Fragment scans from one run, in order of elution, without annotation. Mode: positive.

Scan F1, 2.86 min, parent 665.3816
small peaks:
196.965 198.118 221.145 223.129 266.184 337.236 339.250 362.952 485.311 486.330 505.342 506.347 663.392
mid-size peaks:
503.333 504.335 648.398
big peaks:
502.324 665.385

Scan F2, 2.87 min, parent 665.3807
small peaks:
173.021 191.102 203.052 209.132 308.867 347.096 347.126 353.265 396.060 400.226 444.959 484.300 489.105 502.138 663.306
mid-size peaks:
187.111 231.095 502.330 503.329 504.343 663.379
big peaks:
665.384

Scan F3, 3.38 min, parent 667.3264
small peaks:
217.005 228.090 279.121 300.991 301.974 310.865 444.669 467.930 502.311 515.965 517.937 538.804 577.956
mid-size peaks:
158.965 239.028 348.095 437.986 665.304
big peaks:
347.094 667.331

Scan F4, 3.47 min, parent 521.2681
small peaks:
160.123 202.038 347.009 460.998 503.752
mid-size peaks:
185.042 221.004 230.936 359.218 366.971
big peaks:
521.270

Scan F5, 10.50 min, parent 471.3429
small peaks:
110.057 243.170 269.833 269.990 319.150 336.027 337.146 455.246 456.276
mid-size peaks:
133.086 226.946
big peaks:
471.346

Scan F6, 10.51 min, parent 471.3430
small peaks:
249.100 279.169 379.169 404.875
mid-size peaks:
45.035
big peaks:
471.343

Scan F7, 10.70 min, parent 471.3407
small peaks:
104.992 404.910 412.849
mid-size peaks:
88.983 115.027
big peaks:
471.344

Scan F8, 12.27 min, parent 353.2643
small peaks:
96.083 137.096 185.119 247.144 253.142 261.150 263.137 295.126
mid-size peaks:
64.904 80.947 91.053
big peaks:
86.096 353.264

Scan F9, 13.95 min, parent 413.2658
small peaks:
103.039 231.209 238.943 269.024 276.949
mid-size peaks:
59.060 69.069 86.098 113.059 153.052 216.939 230.157 249.154 301.136 302.140 381.205
big peaks:
413.266

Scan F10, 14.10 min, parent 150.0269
small peaks:
45.045 51.032 64.927 65.055 74.014 94.036 112.047 123.054 124.110 150.029
mid-size peaks:
93.031 111.045 122.031
big peaks:
65.039 121.036

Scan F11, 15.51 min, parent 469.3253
small peaks:
45.033 86.098 89.059 164.075 187.033 203.011 203.030 226.216 227.204 235.142 263.926 270.239 288.249 316.843 323.180 329.167 387.195 401.302 432.241 433.366 446.671
big peaks:
469.329

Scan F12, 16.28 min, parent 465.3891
small peaks:
88.977 97.101 405.333 405.940
mid-size peaks:
133.086 200.957 287.006 446.366 463.371
big peaks:
465.389

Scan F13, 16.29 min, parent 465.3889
small peaks:
59.060 183.065 447.382 462.341
mid-size peaks:
83.049 123.051
big peaks:
465.391

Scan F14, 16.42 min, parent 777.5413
small peaks:
133.100 198.995 336.942 341.267
mid-size peaks:
85.102 86.098 89.062 146.981 182.161 203.175 215.200 233.939 313.275 475.324 498.298 498.326 522.306 575.502 597.486
big peaks:
497.310 521.309 777.549

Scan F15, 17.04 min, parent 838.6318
small peaks:
226.949 452.172 500.377 510.815 537.234 596.936 761.803
mid-size peaks:
59.060 146.982 242.926 277.018 441.035 452.881 467.269 500.317 503.044 644.584
big peaks:
838.636

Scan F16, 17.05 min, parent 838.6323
small peaks:
87.048 228.981 240.967 261.149 367.245 430.907 649.871 702.853 791.607 836.559
mid-size peaks:
226.947
big peaks:
838.640

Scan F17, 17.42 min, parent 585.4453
small peaks:
90.987 253.057 379.916 411.286 485.387 510.413 511.388 553.465 583.476
mid-size peaks:
109.100 220.933 243.132 305.072 321.049 348.299 383.097 434.881 458.911 530.398 531.443 552.450
big peaks:
585.450

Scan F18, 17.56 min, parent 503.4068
small peaks:
57.074 64.978 71.086 85.103 90.976 109.103 117.032 121.105 127.150 146.031 149.061 149.078 159.117 195.101 196.066 240.967 326.968 350.895
mid-size peaks:
178.057
big peaks:
145.028 177.054 195.066

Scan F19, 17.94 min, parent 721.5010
small peaks:
97.098 133.100 191.185 260.942 315.150 365.122 370.872 444.946 461.982 495.273 497.261 512.916 535.386 586.880 664.465 699.805
mid-size peaks:
158.963 721.507
big peaks:
59.060

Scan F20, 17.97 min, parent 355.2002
small peaks:
82.945 88.073 89.063 99.114 103.039 115.035 148.923 178.084 199.132 245.129 262.155 263.022 264.138 308.267
mid-size peaks:
84.079 123.117 221.142 229.198 263.141 287.188
big peaks:
86.098 91.053

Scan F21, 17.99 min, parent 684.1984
mid-size peaks:
64.924 149.044 150.046 207.033 221.083 223.063 225.041 239.093 267.000 281.052 285.009 299.063 355.063 359.031 400.984
big peaks:
73.046 91.057 147.066 341.018 429.089 430.086 684.199

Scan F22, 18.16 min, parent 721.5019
small peaks:
98.110 222.870 227.951 231.939 240.970 302.939 304.913 308.953 312.029 446.904 495.291 510.106 598.863 633.281
mid-size peaks:
60.059 125.097 200.957 247.997 437.913 439.907 712.017
big peaks:
59.060

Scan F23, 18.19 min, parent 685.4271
mid-size peaks:
218.078 359.030
big peaks:
107.086 111.118 147.062 149.046 216.930 222.087 225.044 273.958 281.050 297.104 301.055 309.165 324.999 341.030 342.025 355.072 411.198 429.094 466.911 529.200

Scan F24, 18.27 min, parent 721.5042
small peaks:
91.058 230.938 383.135 415.064 556.856 592.798 677.941 679.834
mid-size peaks:
60.063 124.082 172.981 203.032 270.979 301.210 316.957 414.937 434.105 551.322 608.409 663.452 721.510
big peaks:
59.061

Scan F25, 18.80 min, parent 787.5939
small peaks:
177.114 196.113 226.951 261.111 265.959 279.986 294.155 318.930 742.805
mid-size peaks:
240.967
big peaks:
787.597

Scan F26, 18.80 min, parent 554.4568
small peaks:
151.073 325.008
mid-size peaks:
59.063 98.033 132.055 153.056 352.223 421.256 499.522
big peaks:
554.461

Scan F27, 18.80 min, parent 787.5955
small peaks:
227.094 238.964 247.090 254.980 337.946 345.881 363.231 365.183 377.938 391.190 408.810 433.169 514.405 586.811 772.586 785.559
big peaks:
787.600

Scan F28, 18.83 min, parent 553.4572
small peaks:
363.175 491.247 551.453
mid-size peaks:
116.052 130.058 161.093 177.168 270.251 342.160 361.010
big peaks:
553.463

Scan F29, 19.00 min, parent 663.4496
small peaks:
57.068 85.100 128.952 150.935 151.074 203.104 204.989 226.951 244.059 245.114 327.081 457.289 461.889 497.272 607.391
mid-size peaks:
383.142 440.208 551.329
big peaks:
439.206 495.267 496.269 663.454

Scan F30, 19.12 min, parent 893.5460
small peaks:
83.086 336.906 376.931 449.214 538.233 539.099 540.490 541.214 555.233 570.250 571.273 583.222 584.237 599.209 614.248 616.264 890.758
mid-size peaks:
541.247 615.254 893.558
big peaks:
539.241 540.244

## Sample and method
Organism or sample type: Nepenthes x ventrata
Acquired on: Bruker Daltonics maXis series
Preparation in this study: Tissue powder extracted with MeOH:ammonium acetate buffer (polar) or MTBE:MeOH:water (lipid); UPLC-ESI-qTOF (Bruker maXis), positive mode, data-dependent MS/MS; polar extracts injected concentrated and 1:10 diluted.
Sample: extract: non-polar (MTBE); time: 72 h; method: diluted 1:10 injection, positive mode; material: leaf blade; treatment: fed Drosophila melanogaster
Data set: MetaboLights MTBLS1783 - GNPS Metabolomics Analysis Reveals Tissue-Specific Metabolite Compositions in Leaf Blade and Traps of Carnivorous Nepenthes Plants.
